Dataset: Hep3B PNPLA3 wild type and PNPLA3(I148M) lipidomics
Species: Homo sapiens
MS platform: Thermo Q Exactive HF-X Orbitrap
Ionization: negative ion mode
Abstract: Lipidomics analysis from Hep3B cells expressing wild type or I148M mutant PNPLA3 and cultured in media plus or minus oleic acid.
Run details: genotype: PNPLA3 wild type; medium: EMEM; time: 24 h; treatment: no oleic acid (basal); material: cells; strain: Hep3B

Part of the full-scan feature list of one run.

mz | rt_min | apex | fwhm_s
735.5186 | 11.82 | 8.3e4 | 6
297.1531 | 11.82 | 7.4e4 | 15
302.8289 | 11.82 | 6.9e4 | 27
823.5507 | 11.83 | 3.0e5 | 8
769.5575 | 11.83 | 2.7e5 | 14
1612.1526 | 11.83 | 1.6e5 | 9
828.1297 | 11.83 | 7.7e4 | 10
1539.1305 | 11.83 | 7.5e4 | 6
829.0018 | 11.83 | 6.6e4 | 6
904.6074 | 11.83 | 5.9e4 | 9
760.5467 | 11.83 | 4.6e4 | 4
790.5941 | 11.85 | 3.0e5 | 4
899.5658 | 11.85 | 2.3e5 | 8
790.6267 | 11.85 | 1.4e5 | 7
898.5705 | 11.85 | 1.3e5 | 17
795.5897 | 11.85 | 1.2e5 | 21
928.5664 | 11.85 | 8.4e4 | 8
1637.1545 | 11.85 | 8.0e4 | 8
835.5727 | 11.85 | 7.8e4 | 22
676.4925 | 11.85 | 7.5e4 | 6
797.0795 | 11.85 | 7.3e4 | 10
207.1442 | 11.85 | 7.2e4 | 12
821.6672 | 11.85 | 7.0e4 | 15
1605.1841 | 11.85 | 6.7e4 | 7
1536.1124 | 11.86 | 1.6e5 | 14
1560.1191 | 11.86 | 6.6e4 | 5
650.4977 | 11.87 | 1.3e5 | 7
828.1476 | 11.87 | 8.9e4 | 9
1599.1390 | 11.87 | 8.9e4 | 7
790.1606 | 11.87 | 8.7e4 | 7
294.1793 | 11.87 | 6.7e4 | 34
582.5104 | 11.89 | 2.8e5 | 8
1574.1332 | 11.89 | 2.6e5 | 10
851.5628 | 11.89 | 2.2e5 | 20
958.5337 | 11.89 | 1.3e5 | 12
900.5697 | 11.89 | 1.3e5 | 7
926.5357 | 11.89 | 1.3e5 | 22
964.5513 | 11.89 | 1.2e5 | 12
770.5636 | 11.89 | 9.1e4 | 9
829.0237 | 11.89 | 8.8e4 | 13
1562.1241 | 11.89 | 7.7e4 | 16
207.1492 | 11.89 | 6.9e4 | 11
1618.0979 | 11.89 | 6.3e4 | 10
920.5642 | 11.90 | 2.3e5 | 12
731.5429 | 11.90 | 2.2e5 | 14
923.5852 | 11.90 | 1.2e5 | 16
920.5171 | 11.90 | 1.0e5 | 12
708.5461 | 11.92 | 2.2e5 | 6
1100.2719 | 11.92 | 1.4e5 | 5
1600.1467 | 11.92 | 8.8e4 | 8
239.0595 | 11.92 | 8.1e4 | 7
1598.1320 | 11.92 | 7.7e4 | 7
223.0281 | 11.92 | 7.3e4 | 13
1099.2717 | 11.93 | 1.2e5 | 7
860.5532 | 11.93 | 1.1e5 | 14
756.5550 | 11.93 | 1.0e5 | 16
843.5379 | 11.93 | 7.0e4 | 4
1493.1252 | 11.95 | 6.9e4 | 7
837.5865 | 11.95 | 6.5e4 | 19
1486.0830 | 11.96 | 8.3e4 | 5
705.5177 | 11.96 | 7.0e4 | 9
876.4982 | 11.96 | 6.6e4 | 10
271.2278 | 11.96 | 5.3e4 | 6
1548.1034 | 11.98 | 2.0e5 | 10
794.5713 | 11.98 | 1.7e5 | 19
1537.1142 | 11.98 | 1.0e5 | 17
1524.0984 | 11.98 | 8.7e4 | 10
760.5508 | 11.98 | 7.4e4 | 18
1556.0736 | 11.98 | 7.4e4 | 8
922.5780 | 11.99 | 2.0e5 | 24
798.5309 | 11.99 | 1.6e5 | 11
770.7209 | 11.99 | 1.5e5 | 8
1517.1273 | 11.99 | 1.4e5 | 7
758.4023 | 11.99 | 1.4e5 | 8
1506.0538 | 11.99 | 1.2e5 | 6
810.5642 | 11.99 | 8.2e4 | 16
1530.0546 | 12.00 | 3.1e5 | 5
894.4815 | 12.00 | 2.3e5 | 10
1510.0849 | 12.00 | 2.2e5 | 9
214.4508 | 12.00 | 2.1e5 | 13
1653.0944 | 12.00 | 2.0e5 | 4
473.2823 | 12.00 | 1.8e5 | 23
848.4852 | 12.00 | 9.9e4 | 8
1223.7620 | 12.00 | 9.3e4 | 4
743.5948 | 12.00 | 8.5e4 | 35
962.4698 | 12.00 | 8.4e4 | 8
482.3356 | 12.00 | 8.3e4 | 19
759.3916 | 12.00 | 7.6e4 | 3
297.1529 | 12.00 | 7.5e4 | 35
815.6472 | 12.00 | 5.7e4 | 18
900.4979 | 12.02 | 2.1e5 | 10
453.4313 | 12.02 | 1.7e5 | 55
884.5642 | 12.02 | 1.7e5 | 39
770.4954 | 12.02 | 1.2e5 | 10
870.4814 | 12.02 | 8.4e4 | 15
1573.1044 | 12.02 | 6.1e4 | 6
764.1493 | 12.03 | 1.2e5 | 8
831.6483 | 12.03 | 6.1e4 | 17
672.4975 | 12.05 | 1.0e5 | 9
868.5988 | 12.05 | 1.0e5 | 12
